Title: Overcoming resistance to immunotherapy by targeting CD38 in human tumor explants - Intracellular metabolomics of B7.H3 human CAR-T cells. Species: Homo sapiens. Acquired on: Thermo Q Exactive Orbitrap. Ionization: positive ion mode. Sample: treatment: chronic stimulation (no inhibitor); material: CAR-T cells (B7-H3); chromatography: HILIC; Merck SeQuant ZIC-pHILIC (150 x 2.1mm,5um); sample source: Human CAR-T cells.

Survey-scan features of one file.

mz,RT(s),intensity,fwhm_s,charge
232.093,595,5.7e5,23,-
815.784,595,3.6e5,10,-
113.071,595,3.5e5,23,-
184.052,595,3.2e5,13,-
159.077,596,2.0e6,13,-
263.054,596,1.4e6,16,-
184.006,596,1.2e6,12,-
585.198,596,5.2e5,13,-
136.087,596,2.7e5,39,-
313.151,596,2.4e5,30,-
176.103,597,2.3e6,14,-
482.199,597,5.4e5,12,-
306.129,597,4.0e5,28,-
337.135,597,3.9e5,10,-
171.149,597,3.2e5,265,-
257.097,597,2.6e5,21,-
164.056,598,5.3e5,24,-
392.288,598,2.5e5,505,-
560.079,600,1.0e6,13,1
166.098,600,6.9e5,52,-
690.202,600,2.7e5,13,-
256.093,601,1.6e6,25,-
212.064,601,1.2e6,15,-
160.108,601,1.2e6,46,-
231.117,601,1.2e6,20,-
167.082,601,1.0e6,37,-
130.098,601,6.2e5,29,-
228.038,601,5.6e5,15,-
178.009,601,5.0e5,8,-
336.140,601,4.4e5,12,-
307.064,601,3.0e5,13,-
297.069,601,2.4e5,14,-
211.119,601,2.4e5,17,-
341.028,601,2.3e5,16,-
120.066,602,2.2e6,5,-
88.039,602,1.5e6,9,-
357.141,602,9.8e5,19,-
190.082,602,8.2e5,16,-
504.181,602,7.0e5,13,-
358.123,602,6.3e5,12,-
183.125,602,5.5e5,44,-
121.045,602,2.7e5,8,-
275.087,603,2.1e6,16,1
116.034,603,8.7e5,9,-
220.082,603,5.6e5,22,-
92.047,603,5.2e5,7,-
184.008,603,3.8e5,9,-
74.024,603,3.5e5,13,-
157.061,603,2.7e5,15,-
271.104,604,2.6e5,19,-
98.984,605,1.7e6,12,-
116.082,605,2.8e5,31,-
450.019,606,1.0e6,14,-
195.003,606,1.0e6,10,-
140.011,606,7.9e5,10,-
339.130,606,6.3e5,16,-
214.083,606,3.2e5,21,-
491.033,606,2.9e5,14,-
340.114,606,2.7e5,37,-
212.085,606,2.6e5,51,-
343.075,606,2.6e5,15,-
238.092,606,2.4e5,16,-
307.114,606,2.3e5,22,-
166.063,608,1.2e6,13,-
287.159,608,3.5e5,10,-
229.082,608,3.1e5,31,-
259.093,608,2.3e5,21,-
166.061,609,6.7e5,16,-
250.051,609,5.6e5,43,-
216.985,609,4.4e5,12,-
506.015,609,3.2e5,10,-
261.072,609,2.3e5,12,-
235.081,609,2.3e5,34,-
293.098,610,1.0e6,12,-
199.072,610,6.3e5,23,-
277.151,610,5.9e5,10,-
310.113,610,5.8e5,12,-
277.103,610,5.1e5,17,-
212.104,610,4.5e5,6,-
176.082,610,4.2e5,14,-
187.144,610,3.8e5,454,-
815.603,610,3.6e5,16,-
301.053,610,3.3e5,14,-
378.071,610,3.2e5,14,-
234.109,610,2.6e5,22,-
379.135,610,2.3e5,13,-
250.092,611,1.5e6,15,1
169.097,611,5.3e5,20,-
236.124,611,5.1e5,15,-
112.051,611,4.2e5,16,-
146.093,611,4.0e5,35,-
186.124,611,2.9e5,17,-
72.044,611,2.3e5,10,-
166.097,612,5.7e5,10,-
166.014,612,4.7e5,10,-
229.130,612,4.2e5,20,-
166.047,612,3.8e5,20,-
170.093,612,2.5e5,31,-
210.035,613,1.4e6,14,-
511.098,613,4.4e5,12,-
348.022,613,3.9e5,19,-
281.098,613,3.8e5,12,-
166.064,615,1.9e6,12,-
146.165,615,1.1e6,19,-
166.085,615,3.3e5,13,-
171.124,615,3.2e5,20,-
397.081,615,2.4e5,9,-
276.119,616,5.6e5,20,-
383.084,617,9.5e5,8,-
361.102,617,7.8e5,9,-
192.068,617,7.5e5,14,-
212.043,617,7.5e5,10,-
339.121,617,7.1e5,14,-
292.027,617,7.0e5,15,-
370.004,617,4.1e5,13,-
377.159,617,4.0e5,10,-
773.152,617,3.8e5,8,-
652.053,617,3.8e5,12,-
314.009,617,3.0e5,17,-
422.036,617,2.4e5,10,-
230.140,617,2.3e5,25,-
608.090,618,2.1e6,14,1
167.068,618,1.1e6,22,-
114.066,618,9.0e5,14,-
204.087,618,8.4e5,16,-
244.048,618,7.7e5,17,-
205.082,618,7.2e5,10,-
245.113,618,6.4e5,15,-
269.048,618,6.2e5,20,-
138.055,618,5.2e5,16,-
72.044,618,2.9e5,10,-
625.115,618,2.4e5,12,-
166.079,619,1.7e6,23,-
166.077,619,1.6e6,15,-
166.081,619,1.0e6,21,-
194.118,619,6.2e5,479,-
166.015,619,6.1e5,12,-
198.040,619,5.7e5,15,-
132.077,619,4.3e5,17,-
166.083,619,4.0e5,20,-
166.126,619,2.6e5,7,-
190.098,619,2.5e5,37,-
190.119,620,7.7e5,17,-
630.071,620,6.2e5,14,-
212.103,620,5.2e5,20,-
324.059,620,3.1e5,14,-
274.140,620,3.0e5,16,-
461.134,620,2.4e5,16,-
615.154,620,2.3e5,12,-
249.127,622,7.8e5,19,-
252.048,623,2.5e5,17,-
320.109,624,1.7e6,15,1
166.065,624,1.5e6,6,-
212.056,625,5.6e5,14,-
259.056,625,2.6e5,9,-
144.982,626,1.1e6,163,-
295.114,626,9.0e5,39,-
258.061,626,6.7e5,15,-
451.008,626,3.4e5,20,-
156.987,626,3.2e5,27,-
213.048,626,3.2e5,13,-
169.134,626,2.6e5,440,-
210.088,626,2.3e5,57,-
244.093,627,1.0e6,16,-
262.103,627,8.0e5,26,-
314.135,627,4.2e5,45,-
289.067,627,3.8e5,12,-
182.045,627,2.5e5,21,-
191.067,628,1.0e6,15,-
173.056,628,5.5e5,16,-
137.071,628,5.0e5,30,-
155.045,628,3.0e5,16,-
173.112,628,2.6e5,23,-
195.077,628,2.5e5,22,-
285.072,630,1.1e6,10,-
386.120,630,8.1e5,13,1
329.062,630,8.0e5,12,-
351.044,630,7.5e5,10,1
257.077,630,6.0e5,14,-
146.981,630,5.8e5,118,-
174.998,630,5.2e5,23,-
245.077,630,3.5e5,41,-
272.088,630,2.6e5,31,-
322.077,630,2.4e5,21,-
307.064,630,2.4e5,10,-
210.061,631,1.3e6,14,1
192.050,631,1.1e6,14,-
255.009,631,9.5e5,21,-
292.114,631,5.7e5,25,-
278.087,631,5.2e5,19,-
360.102,631,4.4e5,27,-
236.998,631,3.8e5,24,-
255.109,631,3.5e5,19,-
332.045,631,2.7e5,14,-
469.018,631,2.4e5,15,-
416.124,632,2.9e5,12,-
242.066,632,2.7e5,15,-
144.987,632,2.4e5,24,-
266.087,632,2.3e5,43,-
235.056,632,2.3e5,19,-
